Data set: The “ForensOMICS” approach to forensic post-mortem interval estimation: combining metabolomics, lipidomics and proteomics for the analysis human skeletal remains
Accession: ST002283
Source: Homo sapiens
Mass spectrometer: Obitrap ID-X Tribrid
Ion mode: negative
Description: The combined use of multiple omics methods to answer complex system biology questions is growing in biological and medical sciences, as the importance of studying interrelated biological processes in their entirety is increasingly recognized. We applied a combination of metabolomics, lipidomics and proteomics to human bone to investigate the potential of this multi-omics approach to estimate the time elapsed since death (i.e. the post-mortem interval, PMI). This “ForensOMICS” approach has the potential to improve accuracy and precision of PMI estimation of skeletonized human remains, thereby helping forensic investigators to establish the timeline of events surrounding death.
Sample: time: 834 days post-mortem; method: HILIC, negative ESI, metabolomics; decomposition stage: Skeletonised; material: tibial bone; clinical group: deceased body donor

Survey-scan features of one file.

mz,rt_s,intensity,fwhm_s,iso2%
413.123,1,2.8e4,3,-
720.796,16,2.5e4,9,-
512.876,26,2.6e4,12,-
395.906,30,2.7e4,18,-
860.783,38,2.5e4,36,-
447.254,48,2.5e4,4,-
684.337,59,3.8e4,19,-
430.926,59,2.6e4,29,-
451.316,59,2.5e4,5,-
788.784,61,2.5e4,15,-
532.821,68,2.7e4,12,-
536.882,70,2.4e4,5,-
727.387,71,2.6e4,13,-
726.384,77,5.1e4,20,-
354.029,85,3.2e4,8,-
625.448,86,4.9e4,7,-
421.278,87,5.0e4,8,-
730.436,87,4.5e4,11,-
397.087,87,3.6e4,12,-
512.176,87,3.3e4,9,-
488.321,87,3.1e4,9,-
366.086,87,2.5e4,12,-
367.086,87,2.7e4,8,-
422.111,88,4.0e4,7,-
494.150,88,2.8e4,8,-
405.302,88,9.8e4,10,-
511.174,88,8.9e4,9,-
377.300,88,5.2e4,9,-
469.127,88,4.7e4,9,-
377.248,88,4.3e4,6,-
600.373,88,4.3e4,8,-
763.574,88,3.7e4,8,-
683.420,88,3.5e4,6,-
572.341,88,3.1e4,6,-
691.534,89,1.3e5,7,19
569.334,89,1.2e5,7,14
660.398,89,6.1e4,8,-
377.243,89,5.7e4,8,-
641.374,89,5.0e4,8,-
536.197,89,3.6e4,9,-
375.256,89,3.6e4,9,-
805.620,89,3.6e4,8,-
731.438,89,3.1e4,11,-
688.389,89,2.8e4,11,-
359.261,89,2.7e4,8,-
528.290,89,2.6e4,5,-
493.358,90,1.1e5,11,-
451.308,90,5.4e4,12,-
528.164,91,2.7e4,5,-
438.287,92,1.0e5,5,-
561.301,92,9.1e4,4,-
509.350,92,8.5e4,6,-
439.282,92,7.3e4,7,-
633.340,92,6.7e4,7,-
1024.477,92,4.2e4,4,-
708.524,92,4.0e4,4,-
409.289,92,3.2e4,2,-
675.387,93,7.9e4,5,-
411.268,93,7.7e4,6,-
1152.526,93,3.8e4,5,-
413.265,93,3.6e4,4,-
441.279,93,3.4e4,3,-
650.366,93,3.3e4,5,-
1012.476,93,4.3e4,6,-
496.240,93,3.3e4,5,-
432.992,93,2.8e4,5,-
483.326,94,6.7e4,6,-
1154.543,94,5.1e4,6,-
685.340,94,4.6e4,4,-
393.017,94,4.4e4,5,-
385.171,94,3.9e4,3,-
355.111,94,3.9e4,3,-
553.261,94,3.4e4,4,-
842.368,94,3.3e4,4,-
634.343,94,2.9e4,5,-
371.155,94,2.6e4,4,-
726.383,94,1.2e5,9,-
1069.492,94,8.0e4,6,-
473.253,94,7.3e4,5,-
489.117,94,6.7e4,6,-
899.422,94,6.6e4,5,-
482.330,94,5.9e4,5,-
487.305,94,5.6e4,5,-
826.373,94,5.5e4,5,-
370.075,94,5.3e4,5,-
1156.554,94,4.9e4,5,-
397.170,94,4.8e4,3,-
1077.495,94,4.8e4,7,-
632.301,94,4.5e4,4,-
473.289,94,4.3e4,5,-
623.245,94,3.4e4,4,-
441.234,94,3.1e4,2,-
784.360,95,9.7e4,5,-
490.287,95,6.7e4,6,-
856.387,95,5.2e4,4,-
425.202,95,4.3e4,5,-
998.455,95,4.2e4,5,-
551.282,95,3.5e4,3,-
1020.472,95,2.8e4,5,-
925.441,96,1.0e5,7,-
386.968,96,9.8e4,7,-
364.966,96,9.6e4,5,-
684.337,96,9.2e4,6,-
944.443,96,7.5e4,6,-
648.369,96,7.0e4,7,-
866.398,96,6.9e4,4,-
440.249,96,4.8e4,3,-
556.309,96,4.7e4,4,-
483.279,96,4.5e4,7,-
619.257,96,4.4e4,4,-
1000.473,96,4.1e4,6,-
567.313,96,4.0e4,4,-
637.263,96,3.4e4,4,-
566.155,96,1.1e5,3,-
969.448,96,6.8e4,5,-
779.369,96,6.4e4,3,-
442.265,96,5.0e4,5,-
503.160,97,1.1e5,6,-
682.411,97,1.0e5,5,-
645.244,97,9.1e4,7,-
869.420,97,6.5e4,3,-
541.134,97,6.2e4,2,-
534.282,97,4.8e4,7,-
614.292,97,1.1e5,3,-
712.324,97,1.1e5,3,-
756.319,97,9.7e4,7,-
404.103,97,9.1e4,3,-
582.323,97,9.1e4,8,-
946.444,97,8.9e4,3,-
535.383,97,8.7e4,4,-
696.330,97,8.6e4,3,-
601.249,97,8.3e4,2,-
687.283,97,7.9e4,3,-
794.368,97,7.6e4,3,-
428.249,97,7.1e4,6,-
612.334,97,7.0e4,6,-
729.356,97,6.9e4,4,-
694.314,97,6.4e4,3,-
515.209,97,6.3e4,4,-
885.414,97,5.7e4,6,-
511.174,97,5.1e4,5,-
738.339,97,4.7e4,7,-
755.373,97,4.4e4,3,-
640.292,98,1.3e5,5,-
625.294,98,1.3e5,7,-
639.309,98,1.2e5,5,-
851.424,98,1.1e5,5,-
610.282,98,1.1e5,3,-
677.324,98,1.0e5,6,-
734.345,98,1.0e5,5,-
540.242,98,9.6e4,8,-
740.358,98,9.4e4,5,-
786.380,98,9.3e4,5,-
531.155,98,9.2e4,5,-
481.203,98,8.9e4,8,-
752.357,98,8.9e4,5,-
764.358,98,8.2e4,3,-
771.365,98,8.0e4,7,-
823.394,98,8.0e4,6,-
833.417,98,7.9e4,3,-
555.313,98,7.7e4,12,-
523.287,98,7.7e4,17,-
663.346,98,7.6e4,12,-
416.282,98,7.4e4,3,-
612.259,98,7.3e4,4,-
722.348,98,7.2e4,4,-
420.990,98,7.1e4,3,-
817.387,98,7.0e4,3,-
431.139,98,6.8e4,3,-
643.301,98,5.5e4,5,-
861.407,98,5.5e4,6,-
548.018,98,1.3e5,4,-
736.362,98,1.3e5,3,-
621.250,98,1.1e5,3,-
554.256,98,1.0e5,6,-
681.320,98,9.7e4,7,-
566.256,98,9.5e4,8,-
441.209,98,9.4e4,6,-
695.335,98,9.4e4,5,-
582.251,98,9.2e4,6,-
663.310,98,9.1e4,2,-
432.163,98,8.3e4,4,-
816.387,98,7.8e4,3,-
485.200,98,7.2e4,6,-
657.318,98,6.9e4,4,-
669.321,98,6.9e4,10,-
416.177,98,6.9e4,7,-
607.284,98,6.8e4,7,-
727.341,98,6.5e4,6,-
493.203,98,6.3e4,5,-
750.344,98,6.2e4,4,-
556.236,98,6.1e4,6,-
653.293,98,6.1e4,4,-
809.418,98,6.1e4,4,-
575.245,98,6.0e4,6,-
486.199,98,6.0e4,8,-
609.299,98,5.9e4,6,-
354.140,98,5.8e4,4,-
524.247,99,1.2e5,4,-
681.356,99,1.2e5,7,-
624.298,99,1.2e5,5,-
637.293,99,1.2e5,7,-
584.267,99,1.2e5,4,-
538.262,99,1.1e5,6,-
600.298,99,1.1e5,6,-
469.203,99,1.1e5,3,-
513.266,99,1.1e5,8,-
637.329,99,1.0e5,9,-
425.214,99,1.0e5,2,-
596.266,99,9.8e4,4,-
357.140,99,9.7e4,5,-
540.277,99,9.5e4,12,-
428.177,99,9.4e4,5,-
679.341,99,9.1e4,8,-
685.349,99,9.1e4,5,-
553.223,99,9.1e4,6,-
651.309,99,8.9e4,4,-
384.151,99,8.8e4,3,-
712.363,99,8.7e4,2,-
606.286,99,8.7e4,4,-
543.239,99,8.5e4,7,-
659.400,99,8.0e4,7,-
793.385,99,8.0e4,6,-
754.371,99,7.7e4,5,-
649.330,99,7.7e4,7,-
665.289,99,7.5e4,3,-
683.336,99,7.4e4,7,-
406.147,99,6.6e4,2,-
720.368,99,6.5e4,9,-
511.214,99,6.0e4,4,-
821.416,99,5.3e4,8,-
400.182,99,1.3e5,5,-
612.298,99,1.3e5,13,-
539.245,99,1.3e5,5,-
465.208,99,1.3e5,8,-
594.287,99,1.2e5,5,-
596.303,99,1.1e5,7,-
709.350,99,1.1e5,5,-
479.224,99,1.1e5,6,-
354.176,99,1.0e5,4,-
453.245,99,1.0e5,5,-
501.230,99,1.0e5,4,-
356.192,99,1.0e5,5,-
524.282,99,9.2e4,5,-
626.314,99,9.2e4,7,-
712.102,99,9.1e4,4,-
484.202,99,9.0e4,5,-
595.369,99,8.8e4,5,-
608.261,99,8.8e4,5,-
356.156,99,8.7e4,5,-
550.253,99,7.8e4,5,-
569.256,99,7.8e4,2,-
571.271,99,7.8e4,5,-
627.309,99,7.5e4,3,-
807.400,99,6.5e4,7,-
440.176,99,6.5e4,6,-
747.334,99,5.9e4,4,-
808.385,99,5.9e4,3,-
653.359,99,5.2e4,14,-
679.376,99,5.1e4,4,-
605.108,100,1.3e5,4,-
570.288,100,1.3e5,5,-
487.250,100,1.3e5,4,-
625.447,100,1.2e5,4,-
454.192,100,1.2e5,6,-
564.276,100,1.2e5,6,-
513.229,100,1.2e5,6,-
556.272,100,1.2e5,4,-
724.363,100,1.2e5,5,-
401.166,100,1.1e5,4,-
608.303,100,1.1e5,8,-
439.229,100,1.1e5,4,-
430.192,100,1.0e5,4,-
403.182,100,9.9e4,5,-
402.198,100,9.7e4,5,-
697.351,100,9.6e4,4,-
473.235,100,9.2e4,5,-
451.230,100,9.2e4,5,-
388.182,100,9.1e4,5,-
525.230,100,9.0e4,5,-
551.281,100,8.9e4,7,-
471.256,100,8.9e4,8,-
655.340,100,8.7e4,5,-
766.371,100,8.6e4,5,-
417.197,100,8.3e4,6,-
572.267,100,8.3e4,8,-
622.354,100,8.2e4,5,-
386.203,100,8.1e4,6,-
572.303,100,8.0e4,5,-
464.212,100,7.9e4,7,-
694.350,100,7.9e4,6,-
437.214,100,7.7e4,8,-
465.245,100,7.5e4,5,-
379.160,100,7.1e4,5,-
472.202,100,6.6e4,5,-
499.214,100,5.9e4,6,-
641.290,100,5.7e4,5,-
473.200,100,5.5e4,8,-
455.188,100,5.3e4,4,-
741.139,100,5.2e4,2,-
495.219,101,1.3e5,5,-
380.975,101,1.3e5,6,-
486.219,101,1.3e5,5,-
493.240,101,1.3e5,6,-
458.224,101,1.2e5,5,-
580.308,101,1.2e5,4,-
515.282,101,1.0e5,4,-
479.261,101,1.0e5,6,-
353.145,101,1.0e5,7,-
371.155,101,1.0e5,4,-
623.316,101,9.4e4,10,-
584.303,101,9.3e4,8,-
450.197,101,9.2e4,5,-
383.155,101,8.9e4,5,-
500.234,101,8.5e4,5,-
507.218,101,8.1e4,7,-
459.184,101,7.3e4,3,-
376.146,101,7.1e4,5,-
375.187,101,7.0e4,6,-
476.213,101,7.0e4,6,-
482.223,101,6.9e4,6,-
709.386,101,6.7e4,2,-
536.281,101,6.3e4,5,-
624.333,101,6.2e4,10,-
535.249,101,6.1e4,7,-
559.271,101,5.9e4,8,-
423.235,101,5.8e4,5,-
352.161,101,5.7e4,5,-
514.249,101,5.4e4,8,-
478.227,101,5.1e4,7,-
425.250,101,4.2e4,4,-
396.223,101,1.2e5,4,-
399.186,101,1.2e5,11,-
529.261,101,1.1e5,5,-
384.223,101,9.9e4,7,-
466.229,101,9.8e4,7,-
366.176,101,9.6e4,5,-
400.218,101,9.3e4,6,-
511.287,101,9.3e4,11,-
592.309,101,8.9e4,5,-
441.245,101,8.8e4,6,-
610.319,101,8.7e4,8,-
543.313,101,8.4e4,11,-
586.319,101,8.1e4,8,-
557.255,101,8.1e4,6,-
651.345,101,7.8e4,12,-
556.310,101,7.0e4,6,-
397.171,101,6.9e4,8,-
378.176,101,6.9e4,7,-
614.315,101,6.1e4,5,-
600.335,101,6.0e4,6,-
515.225,101,5.9e4,5,-
388.171,101,5.9e4,7,-
549.266,101,5.8e4,6,-
458.986,101,5.6e4,5,-
417.176,101,5.4e4,6,-
750.379,101,5.3e4,5,-
390.176,101,5.2e4,4,-
510.271,101,5.1e4,4,-
563.243,101,5.0e4,4,-
377.286,101,4.9e4,6,-
458.205,101,4.8e4,11,-
669.356,101,4.7e4,12,-
370.208,102,1.3e5,6,-
361.150,102,1.3e5,7,-
422.202,102,1.2e5,7,-
385.171,102,1.2e5,6,-
534.316,102,1.1e5,3,-
430.229,102,1.1e5,9,-
381.176,102,1.1e5,7,-
390.162,102,1.0e5,6,-
353.229,102,9.4e4,7,-
652.330,102,9.0e4,6,-
415.181,102,8.9e4,5,-
606.323,102,8.7e4,12,-
491.212,102,8.6e4,6,-
594.323,102,8.0e4,11,-
388.219,102,7.6e4,9,-
494.968,102,7.5e4,5,-
429.197,102,6.8e4,4,-
711.366,102,6.7e4,6,-
683.371,102,6.6e4,11,-
352.197,102,6.0e4,7,-
441.196,102,6.0e4,4,-
519.255,102,6.0e4,5,-
406.184,102,5.8e4,4,-
389.145,102,5.7e4,5,-
880.455,102,5.5e4,3,-
407.154,102,5.2e4,2,-
377.158,102,5.1e4,10,-
387.150,102,5.0e4,5,-
415.197,102,3.6e4,4,-
527.282,102,1.3e5,8,-
537.266,102,1.3e5,10,-
468.208,102,1.3e5,6,-
539.282,102,1.2e5,8,-
803.067,102,1.2e5,6,-
484.239,102,1.2e5,9,-
557.292,102,1.2e5,8,-
521.271,102,1.2e5,7,-
